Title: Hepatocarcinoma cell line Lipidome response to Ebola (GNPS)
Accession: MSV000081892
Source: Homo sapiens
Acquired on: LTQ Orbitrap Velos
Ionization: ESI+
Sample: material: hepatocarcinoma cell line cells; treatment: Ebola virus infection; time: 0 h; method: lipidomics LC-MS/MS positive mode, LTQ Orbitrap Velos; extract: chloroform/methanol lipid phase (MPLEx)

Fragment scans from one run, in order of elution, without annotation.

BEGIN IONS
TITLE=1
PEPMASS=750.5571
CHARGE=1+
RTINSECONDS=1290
184.0550 100
185.0633 17
186.0352 4
479.4820 4
493.4700 4
565.5864 4
603.6363 5
607.6123 4
619.5928 4
620.6252 3
625.6326 35
626.6638 22
629.7532 3
651.5400 15
652.6689 8
663.6036 11
689.5879 5
690.4926 3
706.5703 3
715.4371 3
731.7220 7
732.6096 9
END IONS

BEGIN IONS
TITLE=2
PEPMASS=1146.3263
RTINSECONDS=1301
429.2732 52
443.0341 27
768.7748 33
796.5582 30
834.8490 100
835.7044 52
836.6893 27
839.9587 39
855.7948 26
862.5485 37
922.1248 30
944.9824 41
959.6548 28
1006.8058 29
1060.7814 47
1061.6821 66
1086.8104 31
1087.8038 35
1088.7366 29
1102.6539 30
1111.6339 34
1127.9662 76
END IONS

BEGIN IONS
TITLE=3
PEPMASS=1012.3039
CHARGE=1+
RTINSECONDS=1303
281.0866 38
299.1181 10
325.1279 6
341.0604 16
355.1301 41
359.0621 7
371.1336 21
415.2674 6
429.1235 100
445.2095 13
503.1004 79
519.2921 7
768.6617 5
892.0824 8
908.3589 6
952.8594 8
962.5970 21
963.3974 47
977.2950 34
993.9363 12
994.7924 7
996.3416 8
END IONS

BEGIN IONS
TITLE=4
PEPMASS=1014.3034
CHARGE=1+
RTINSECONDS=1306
281.0554 34
299.0421 21
355.0865 62
357.1129 39
429.0112 63
430.1050 100
431.1378 52
503.0197 82
504.1056 42
505.1645 60
521.2519 22
726.3409 22
836.2173 26
954.6880 23
963.5950 30
964.6749 33
965.3867 87
970.7387 24
979.3966 74
996.0045 52
996.8037 29
998.2704 46
END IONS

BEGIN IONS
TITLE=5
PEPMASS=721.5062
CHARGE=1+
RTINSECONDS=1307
184.0535 100
185.0888 4
580.7606 5
589.4291 4
591.4185 6
605.4185 3
607.2178 4
633.6365 3
661.4498 11
663.4966 7
702.7098 4
703.7590 15
704.5955 5
END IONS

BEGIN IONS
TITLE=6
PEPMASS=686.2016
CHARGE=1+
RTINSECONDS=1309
149.0454 61
221.0851 71
222.0856 20
223.0804 24
225.0438 50
239.0957 26
281.0519 23
285.0104 28
299.0627 18
341.0188 94
342.0192 53
343.0168 100
355.0713 65
356.0719 38
357.0689 74
359.0295 88
360.0298 50
361.0273 96
402.9837 24
429.0898 26
430.0910 22
431.0885 59
END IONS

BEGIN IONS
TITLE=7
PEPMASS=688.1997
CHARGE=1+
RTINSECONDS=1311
149.0451 54
221.0848 47
222.0853 25
223.0807 35
225.0436 40
227.0394 26
341.0185 41
342.0189 48
343.0161 100
344.0165 46
345.0150 34
356.0714 31
357.0685 75
358.0688 32
359.0336 38
360.0296 48
361.0266 98
362.0270 50
363.0244 37
431.0879 39
432.0878 30
433.0867 29
END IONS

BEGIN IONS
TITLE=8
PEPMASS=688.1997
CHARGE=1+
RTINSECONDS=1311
341.1611 4
342.1595 4
343.0833 17
344.0703 7
345.0436 8
355.1312 7
356.1328 8
357.1200 23
358.1342 10
359.2097 9
429.1479 16
430.2565 34
431.1502 100
432.1360 63
433.1393 75
447.2647 4
END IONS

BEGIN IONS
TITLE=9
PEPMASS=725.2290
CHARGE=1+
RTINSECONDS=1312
307.2532 7
459.3740 6
469.4983 6
481.4198 6
537.5134 6
553.4000 6
583.6287 6
600.7302 8
601.6880 18
620.8451 8
627.7576 9
637.4655 5
664.5360 5
665.5348 17
666.4894 11
667.5367 7
681.5953 100
682.6522 33
689.5047 7
706.7879 17
707.6579 21
708.5679 8
END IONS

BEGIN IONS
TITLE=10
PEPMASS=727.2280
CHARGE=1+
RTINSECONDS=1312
237.2192 25
299.2578 20
323.3391 23
365.2175 17
381.2616 18
392.3322 26
439.2568 26
467.3131 30
523.5969 22
539.1812 23
569.6026 18
581.6038 24
597.2271 40
637.5341 17
653.5652 18
667.0068 50
667.7369 32
668.4542 21
669.2046 24
683.6265 100
708.8646 47
709.6636 93
END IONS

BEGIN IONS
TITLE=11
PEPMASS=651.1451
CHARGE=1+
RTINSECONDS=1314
221.0762 44
239.2146 22
341.2503 19
347.2304 21
355.0872 50
365.1786 18
379.1580 24
381.3255 23
395.3083 19
477.5050 19
488.9973 39
521.3769 34
563.3545 30
590.5327 29
591.5314 45
593.2063 56
594.4474 31
595.4659 33
632.6324 79
633.5461 100
634.6240 21
642.1235 22
END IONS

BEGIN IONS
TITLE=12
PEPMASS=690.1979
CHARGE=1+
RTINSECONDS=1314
149.0450 55
151.0419 53
221.0846 38
222.0847 29
223.0808 58
225.0440 40
227.0396 44
342.0189 35
343.0157 99
344.0162 86
345.0142 100
346.0144 30
357.0687 74
358.0685 65
359.0652 78
360.0317 37
361.0273 82
362.0273 79
363.0248 100
364.0248 29
432.0868 31
433.0856 49
END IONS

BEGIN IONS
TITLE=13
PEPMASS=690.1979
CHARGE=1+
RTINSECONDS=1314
342.1726 3
343.0640 9
344.0195 9
345.0132 13
346.0324 4
356.0877 5
357.0692 14
358.0797 15
359.0439 20
360.1157 8
361.1133 6
363.1002 5
429.2216 4
430.1575 10
431.1456 47
432.1171 59
433.1049 100
434.1186 52
435.0957 42
END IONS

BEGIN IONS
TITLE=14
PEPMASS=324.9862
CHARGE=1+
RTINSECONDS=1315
97.1045 6
123.0873 12
137.1256 11
165.1284 6
169.1377 8
185.1625 5
195.0305 6
197.1396 5
209.0918 10
223.1747 8
225.2478 7
227.1542 9
236.2099 11
237.2568 15
251.3023 22
263.2908 7
265.2558 25
267.2360 16
279.2233 26
289.1917 22
297.2128 5
307.2006 100
END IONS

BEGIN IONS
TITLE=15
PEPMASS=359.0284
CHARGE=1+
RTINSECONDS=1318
157.1019 10
181.2185 11
195.0361 10
211.1133 13
213.2597 9
231.2151 11
255.0786 20
256.7991 17
269.2879 9
270.0295 14
271.2121 15
287.1929 9
299.2950 29
301.2581 14
305.3438 11
313.2514 9
323.3073 19
331.3287 17
340.4079 16
341.2836 100
342.2957 30
350.1607 9
END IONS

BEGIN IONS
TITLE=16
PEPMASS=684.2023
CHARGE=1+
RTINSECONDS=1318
147.0659 6
149.0451 33
167.0558 6
207.0327 6
221.0847 48
223.0639 8
225.0434 33
239.0952 18
266.9993 8
281.0516 19
285.0101 23
295.1039 4
299.0622 17
341.0182 100
355.0706 77
359.0290 99
400.9855 17
415.0360 4
418.9956 7
429.0891 41
475.0041 8
END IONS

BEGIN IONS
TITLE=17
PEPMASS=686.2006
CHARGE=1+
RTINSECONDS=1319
221.2349 4
341.0815 7
342.1574 4
343.0352 12
355.1206 15
356.2202 7
357.0653 16
360.9960 3
429.0858 48
430.1352 38
431.0947 100
447.1120 3
END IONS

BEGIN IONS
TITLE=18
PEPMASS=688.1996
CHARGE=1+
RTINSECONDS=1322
341.1056 5
342.1807 5
343.0829 18
344.0517 9
355.1782 6
356.2317 4
357.0936 24
358.0711 9
359.1349 6
361.0364 4
429.1004 13
430.0901 27
431.1093 100
432.1218 43
433.1118 79
447.3629 4
670.8501 5
END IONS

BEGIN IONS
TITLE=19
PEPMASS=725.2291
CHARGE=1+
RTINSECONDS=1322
440.9540 5
469.3518 6
482.4149 4
551.6902 4
579.5366 10
595.4713 7
600.6158 4
601.5261 100
626.5959 5
637.3306 4
639.6286 5
640.5619 5
664.5031 5
665.4924 6
666.5069 8
667.4437 5
680.9046 5
681.5491 27
682.5473 13
706.6773 10
707.5738 22
708.5021 6
END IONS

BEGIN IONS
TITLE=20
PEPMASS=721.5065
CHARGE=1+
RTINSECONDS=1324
109.1005 9
123.0419 9
171.1017 8
184.0737 100
185.0770 9
194.8253 6
227.1113 6
287.7783 6
353.7786 5
483.5450 6
646.2579 7
END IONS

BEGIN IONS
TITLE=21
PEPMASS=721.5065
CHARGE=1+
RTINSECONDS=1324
184.1032 40
283.3065 14
367.1758 13
463.3559 15
465.4307 41
477.4673 16
479.4633 17
493.4841 15
506.6107 15
533.4474 27
551.5341 15
575.5623 31
580.6078 37
591.4609 35
597.6940 23
661.4766 78
662.6619 15
663.5843 31
685.6569 13
702.8138 20
703.7015 100
704.6546 31
END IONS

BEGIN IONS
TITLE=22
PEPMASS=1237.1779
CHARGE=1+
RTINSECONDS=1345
953.3989 6
1012.1667 3
1013.2734 5
1026.1493 4
1027.2675 13
1100.4668 9
1101.1863 48
1114.6569 16
1115.3657 58
1129.2390 6
1130.4038 9
1131.3540 50
1188.1573 5
1189.2700 100
1201.8718 3
1203.2145 55
1204.6316 7
1205.3134 14
1220.1017 5
1221.3004 30
END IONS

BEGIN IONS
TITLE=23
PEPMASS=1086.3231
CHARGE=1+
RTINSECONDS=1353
248.9275 8
266.9670 12
281.1343 21
341.0072 14
355.0405 100
371.0773 9
429.1201 72
445.0696 18
503.1049 78
519.2238 7
576.6489 7
577.3482 11
982.1175 13
995.9191 8
1026.7448 7
1036.7593 19
1037.4329 72
1051.3011 29
1053.1880 7
1067.8000 8
1069.0073 13
1070.3076 10
END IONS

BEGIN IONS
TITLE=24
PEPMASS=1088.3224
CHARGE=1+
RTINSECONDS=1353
238.9645 12
281.0917 28
285.0500 13
355.1240 97
356.2168 68
357.0572 37
429.1165 42
430.2112 21
431.2196 49
445.1271 14
447.2642 14
503.0748 38
504.3118 35
505.0876 33
1030.4283 13
1038.8202 29
1039.4896 100
1053.4473 38
1055.0549 19
1070.3060 20
1071.1946 19
1072.1060 15
END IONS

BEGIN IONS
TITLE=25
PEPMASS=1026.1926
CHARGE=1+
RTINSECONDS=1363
147.0660 12
149.0451 75
167.0558 11
221.0847 41
225.0434 19
239.0956 16
281.0512 17
299.0624 13
341.0182 9
344.9767 9
359.0290 11
400.9857 24
418.9971 9
460.9525 34
475.0037 9
534.9702 33
594.9371 50
608.9905 12
654.9041 29
668.9552 19
728.9243 100
742.9764 24
END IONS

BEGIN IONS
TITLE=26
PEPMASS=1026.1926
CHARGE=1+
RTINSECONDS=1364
817.1156 5
831.1802 5
905.1667 43
993.1929 100
1009.1909 13
END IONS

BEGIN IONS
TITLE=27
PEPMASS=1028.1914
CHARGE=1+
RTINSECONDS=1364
819.2321 3
833.2871 4
906.3578 7
907.2289 35
994.4413 14
995.2844 100
1011.3594 11
END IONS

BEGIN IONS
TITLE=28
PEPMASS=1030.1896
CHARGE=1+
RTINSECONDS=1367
835.2547 4
907.1625 6
908.3994 10
909.2788 33
996.5333 16
997.3079 100
1013.2451 15
END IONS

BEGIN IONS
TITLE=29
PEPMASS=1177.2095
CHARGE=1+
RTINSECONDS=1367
879.1093 6
953.2130 12
964.8843 4
967.1126 21
1040.0369 3
1041.1522 33
1054.2253 6
1055.2592 22
1090.1042 4
1117.8015 4
1129.0950 40
1143.1139 100
1144.0437 4
1145.1613 9
1160.0493 6
1161.3037 24
END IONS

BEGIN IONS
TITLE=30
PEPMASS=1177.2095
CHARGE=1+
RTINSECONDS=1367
743.1888 3
817.0486 3
818.1108 5
878.1317 4
952.2095 14
965.2368 5
966.0530 19
1039.3164 16
1040.1327 56
1053.6029 3
1054.2949 28
1070.3225 3
1089.2666 5
1126.4581 3
1127.3800 6
1128.2538 51
1141.0151 6
1142.2212 100
1144.3491 17
1159.7281 13
1160.4547 23
END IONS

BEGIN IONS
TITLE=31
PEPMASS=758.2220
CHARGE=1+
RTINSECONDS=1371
147.0659 12
149.0451 68
167.0557 12
207.0326 7
221.0847 50
223.0639 4
225.0433 35
239.0953 18
266.9994 5
281.0515 100
285.0100 16
299.0622 86
326.9661 11
341.0182 69
344.9771 21
355.0707 50
359.0290 66
400.9850 6
415.0373 65
429.0890 19
475.0041 8
503.1081 5
END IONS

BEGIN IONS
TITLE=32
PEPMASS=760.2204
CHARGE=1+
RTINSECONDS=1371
149.0451 100
221.0846 60
225.0434 43
239.0953 20
281.0515 99
282.0519 42
283.0487 42
299.0621 83
300.0623 39
301.0591 33
341.0180 56
342.0185 29
343.0164 37
355.0707 41
356.0711 22
357.0682 27
359.0291 54
360.0294 28
361.0268 37
415.0372 41
416.0376 27
417.0356 46
END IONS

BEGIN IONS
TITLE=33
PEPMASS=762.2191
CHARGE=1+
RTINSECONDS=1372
149.0450 100
151.0418 34
184.0738 53
221.0846 48
225.0437 30
281.0514 67
282.0525 42
283.0486 68
299.0623 57
300.0620 47
301.0594 66
341.0181 32
342.0176 30
343.0160 58
356.0713 25
357.0686 37
359.0305 31
360.0292 30
361.0258 63
362.0275 26
417.0353 51
418.0345 28
END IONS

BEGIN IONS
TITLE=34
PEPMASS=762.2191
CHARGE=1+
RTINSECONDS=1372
281.0895 71
282.0992 58
283.0775 85
284.0677 31
285.0842 17
299.0678 19
300.1018 20
301.0497 26
302.0734 11
343.0811 19
356.1492 11
357.1257 16
429.1281 17
430.1380 26
431.1468 60
432.1252 41
433.1212 27
503.2134 15
504.2274 42
505.1929 100
506.2042 95
507.1689 72
END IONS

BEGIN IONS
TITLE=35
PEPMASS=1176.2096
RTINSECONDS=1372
743.0056 7
817.1162 4
831.0428 6
862.7911 3
877.0257 6
951.0903 24
965.1711 26
1039.1801 76
1053.1431 29
1069.1696 11
1090.7214 3
1127.1285 59
1128.2157 3
1140.0457 12
1141.2050 100
1143.2726 13
1158.2115 8
1159.2107 10
END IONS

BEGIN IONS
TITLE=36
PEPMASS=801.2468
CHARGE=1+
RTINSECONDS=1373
184.0762 100
185.1522 15
659.6752 4
676.7378 4
782.6738 18
783.7436 6
END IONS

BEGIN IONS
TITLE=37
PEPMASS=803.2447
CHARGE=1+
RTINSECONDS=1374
184.0303 100
185.1157 6
679.6677 14
759.6065 10
784.9229 3
785.8232 3
END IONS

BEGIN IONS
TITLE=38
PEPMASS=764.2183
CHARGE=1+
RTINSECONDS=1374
281.0865 34
282.0662 46
283.0765 94
284.0656 52
285.0688 44
299.0987 14
300.0723 13
301.0462 30
302.0713 17
343.0552 15
345.0474 14
357.0958 15
431.1241 40
432.1191 47
433.1348 49
434.1166 27
505.2033 46
506.1774 75
507.1591 100
508.1477 65
509.1540 39
639.6951 21
END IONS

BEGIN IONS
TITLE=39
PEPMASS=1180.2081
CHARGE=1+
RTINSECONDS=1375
955.0654 10
967.3039 5
968.2254 4
969.2280 18
1041.3607 9
1042.2021 11
1043.1877 40
1055.2435 4
1056.0784 4
1057.1769 14
1073.2098 4
1131.1013 52
1144.4274 20
1145.3348 100
1146.5243 4
1147.1971 7
1161.8634 5
1163.1567 15
END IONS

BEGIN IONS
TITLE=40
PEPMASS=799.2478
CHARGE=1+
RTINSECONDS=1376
184.0596 100
657.6962 23
658.8173 13
739.8550 7
781.0964 3
781.8950 21
END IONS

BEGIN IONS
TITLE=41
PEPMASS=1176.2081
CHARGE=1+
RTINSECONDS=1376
509.4551 5
833.6761 4
907.4098 4
952.1581 4
953.1756 8
966.2226 4
967.2968 12
1041.2336 34
1054.5414 6
1055.3466 23
1070.4567 4
1071.3403 8
1076.0486 3
1128.5048 4
1129.3109 35
1130.1467 5
1141.9617 6
1143.2565 100
1145.3364 4
1161.3146 4
END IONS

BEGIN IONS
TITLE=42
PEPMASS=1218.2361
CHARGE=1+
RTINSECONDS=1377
445.4160 42
515.2785 38
584.4567 52
806.8997 72
837.5564 47
873.2228 42
987.2606 88
1033.8328 37
1057.6272 38
1073.8669 62
1131.7953 58
1134.8140 43
1146.9680 60
1147.6871 38
1158.5660 47
1159.2017 69
1160.2219 76
1160.8782 56
1163.6055 44
1182.8004 42
1201.3024 100
1202.0802 71
END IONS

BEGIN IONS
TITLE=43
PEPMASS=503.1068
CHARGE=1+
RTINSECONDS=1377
147.0660 17
149.0452 100
167.0557 20
221.0849 24
239.0954 8
264.2696 9
281.0517 76
299.0624 66
326.9662 24
341.0184 16
344.9773 47
359.0291 15
415.0375 31
END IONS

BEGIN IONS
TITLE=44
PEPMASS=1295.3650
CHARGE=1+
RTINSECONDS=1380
343.2501 25
354.9987 48
355.9395 78
429.1509 47
447.2276 31
503.1791 52
1011.6113 36
1101.8573 30
1154.0171 25
1164.4626 27
1166.9628 34
1210.8870 44
1211.7794 43
1236.8726 25
1238.2743 42
1245.0336 32
1252.8303 24
1260.0406 63
1260.8643 52
1261.5382 71
1278.0315 100
1279.1494 46
END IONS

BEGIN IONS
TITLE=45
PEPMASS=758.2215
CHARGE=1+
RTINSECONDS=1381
147.0660 12
149.0453 74
167.0559 11
207.0328 7
221.0849 51
223.0637 3
225.0436 32
239.0956 20
266.9992 5
281.0517 100
285.0104 16
299.0625 88
326.9668 11
341.0185 71
344.9773 19
355.0709 49
359.0294 68
400.9860 5
415.0377 62
429.0895 17
475.0044 8
503.1098 3
END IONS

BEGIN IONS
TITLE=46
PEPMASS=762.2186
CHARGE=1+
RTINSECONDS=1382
149.0449 60
151.0417 17
184.0735 100
221.0847 24
225.0435 16
281.0512 36
282.0515 20
283.0480 38
299.0621 32
300.0617 16
301.0595 38
342.0196 16
343.0159 31
357.0687 18
358.0682 15
359.0324 16
360.0299 16
361.0260 34
416.0362 14
417.0369 26
419.0341 17
638.5875 37
END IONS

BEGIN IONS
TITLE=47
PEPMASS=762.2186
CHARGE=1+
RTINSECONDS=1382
184.1090 30
281.1227 46
282.0579 31
283.0637 76
284.0150 17
285.0881 17
299.1959 14
300.1426 18
301.1577 21
302.0766 11
343.0733 14
357.2153 16
431.1232 51
432.1464 21
433.1264 36
503.2700 16
504.5154 27
505.1782 71
506.1193 61
507.0846 67
620.7136 20
638.7680 100
END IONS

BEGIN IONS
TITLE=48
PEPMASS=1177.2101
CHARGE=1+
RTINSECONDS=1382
791.8028 12
817.9619 13
835.6508 12
863.2904 13
890.3123 14
915.8038 11
951.0883 25
952.2230 15
956.9398 11
1014.7592 20
1022.0541 16
1040.2609 89
1053.4551 11
1054.3290 24
1070.2252 33
1117.9430 18
1128.1693 63
1138.8917 12
1142.2911 63
1158.9321 54
1160.2288 100
1161.4547 11
END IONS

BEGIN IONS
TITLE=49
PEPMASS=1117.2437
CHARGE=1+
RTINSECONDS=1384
817.3782 6
818.3433 4
833.1927 6
893.0591 17
906.3372 8
907.2597 31
981.2259 15
985.4792 4
993.1779 6
994.2227 13
995.2379 100
1011.0375 50
1032.7778 5
1068.5826 4
1069.2905 26
1083.2015 16
1084.0184 3
1085.2299 11
1099.7700 4
1100.7413 7
1101.3589 14
END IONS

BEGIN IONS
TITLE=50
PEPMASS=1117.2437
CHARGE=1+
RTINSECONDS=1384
510.0381 4
612.7242 3
630.8528 5
818.0972 8
832.1462 7
835.8004 3
892.1859 11
905.1936 9
906.1472 16
919.6360 4
979.2336 5
980.2499 16
993.2564 18
994.2032 100
1009.2773 9
1010.2926 45
1068.2067 31
1082.3080 12
1084.1875 11
1098.9618 3
1099.6405 7
1100.2700 19
END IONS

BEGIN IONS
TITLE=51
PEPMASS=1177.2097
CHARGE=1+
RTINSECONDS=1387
245.2430 48
479.4301 42
562.3600 45
689.7457 43
744.3456 52
776.3829 68
784.7598 42
808.4420 41
844.7218 56
852.6802 37
885.8158 35
908.7101 49
941.0258 31
954.1909 100
1005.7806 53
1007.5459 35
1011.7968 52
1041.5316 57
1079.0717 62
1134.3218 86
1146.5323 52
1161.1001 52
END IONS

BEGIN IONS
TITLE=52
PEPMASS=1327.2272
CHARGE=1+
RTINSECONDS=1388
720.5262 33
823.6958 33
911.2480 35
1011.9888 38
1026.6093 33
1101.1393 42
1113.8743 47
1115.1007 46
1117.2797 36
1169.9376 27
1188.3632 49
1189.2856 86
1203.3694 48
1205.2703 70
1236.0702 34
1243.0090 28
1276.6791 33
1277.4380 98
1284.2854 33
1292.3507 43
1293.2948 100
1310.1884 72
END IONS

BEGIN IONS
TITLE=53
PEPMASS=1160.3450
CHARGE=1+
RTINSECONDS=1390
309.1384 23
355.0972 51
429.0938 35
681.6150 29
683.5065 24
696.3381 23
748.3005 26
825.9637 23
857.5389 24
860.9030 26
889.6566 25
973.3064 33
998.9001 100
1036.6005 42
1045.5663 42
1072.0641 60
1073.7672 28
1099.9320 50
1100.9316 40
1124.1317 70
1142.0032 75
1142.9447 58
END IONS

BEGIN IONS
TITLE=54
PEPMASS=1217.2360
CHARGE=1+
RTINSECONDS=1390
504.4941 35
751.0103 27
768.0058 28
809.8423 29
811.5769 26
934.2554 32
967.1636 33
989.8886 34
1042.0710 52
1048.0057 26
1104.5302 31
1118.2704 25
1131.3025 38
1133.0178 45
1136.1095 35
1154.7102 36
1158.2046 62
1160.3218 100
1181.8271 26
1199.8964 68
1200.8800 52
1202.7676 29
END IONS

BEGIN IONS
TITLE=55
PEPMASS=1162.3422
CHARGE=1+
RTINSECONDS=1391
350.8546 30
355.2237 30
356.0505 38
769.8334 34
779.6180 40
890.0964 38
905.6945 34
933.3412 31
1000.0520 44
1040.4907 29
1074.0856 38
1077.8254 64
1080.9010 45
1088.4269 35
1102.9406 31
1104.7797 61
1116.1660 83
1118.7572 30
1127.3649 59
1130.2369 30
1144.2380 100
1145.0637 36
END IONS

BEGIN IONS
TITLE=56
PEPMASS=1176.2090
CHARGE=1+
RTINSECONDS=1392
298.8423 30
490.0078 40
564.2787 33
691.4395 40
815.8542 38
844.5447 30
853.7841 34
903.6109 26
911.9913 97
980.3591 34
988.5536 40
995.9366 51
1035.7008 28
1047.6802 47
1055.1648 32
1067.8566 44
1089.9841 48
1092.7349 40
1093.7933 63
1108.7028 42
1161.2155 100
1161.8907 41
END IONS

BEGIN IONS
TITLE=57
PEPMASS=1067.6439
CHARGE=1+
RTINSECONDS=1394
787.3329 15
843.3948 77
899.4577 94
955.5204 100
1011.5825 19
END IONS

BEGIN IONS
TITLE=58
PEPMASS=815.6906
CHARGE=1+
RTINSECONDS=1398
184.0750 100
185.0759 27
186.0690 8
796.7938 5
797.8212 28
END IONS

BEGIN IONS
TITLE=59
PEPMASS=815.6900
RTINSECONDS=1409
184.0737 100
185.0772 21
186.0778 7
END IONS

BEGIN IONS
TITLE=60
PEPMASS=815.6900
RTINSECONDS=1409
184.0564 100
185.0677 27
186.0423 10
796.7082 7
797.7254 30
END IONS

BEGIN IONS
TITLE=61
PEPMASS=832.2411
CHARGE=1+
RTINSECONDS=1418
147.0659 5
149.0452 32
167.0558 5
207.0330 4
221.0848 46
225.0435 18
239.0954 16
266.9996 7
281.0517 42
285.0101 24
299.0623 37
326.9664 5
341.0184 22
344.9773 9
355.0708 100
359.0292 23
400.9855 12
415.0376 25
418.9959 4
429.0891 6
END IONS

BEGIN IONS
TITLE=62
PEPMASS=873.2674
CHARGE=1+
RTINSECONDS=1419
623.9290 8
687.8860 9
689.8174 23
690.7588 16
731.8267 100
733.0258 33
743.6902 12
757.1708 13
785.8856 12
809.8488 7
813.2292 47
813.9271 80
814.7945 25
815.7925 8
827.9639 10
829.7758 81
830.8253 18
834.1585 11
838.8007 10
855.0029 11
855.9753 11
857.0179 12
END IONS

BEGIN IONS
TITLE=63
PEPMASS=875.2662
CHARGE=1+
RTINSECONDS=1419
447.7883 17
453.3492 17
477.2580 23
503.3343 15
520.4247 16
532.5756 17
575.5832 100
601.5510 21
608.4894 25
684.3947 21
692.7764 18
700.4385 17
733.6522 21
734.7000 20
746.0112 19
780.7242 26
814.8098 17
816.8353 44
817.7320 30
831.7021 47
856.8612 35
857.9297 58
END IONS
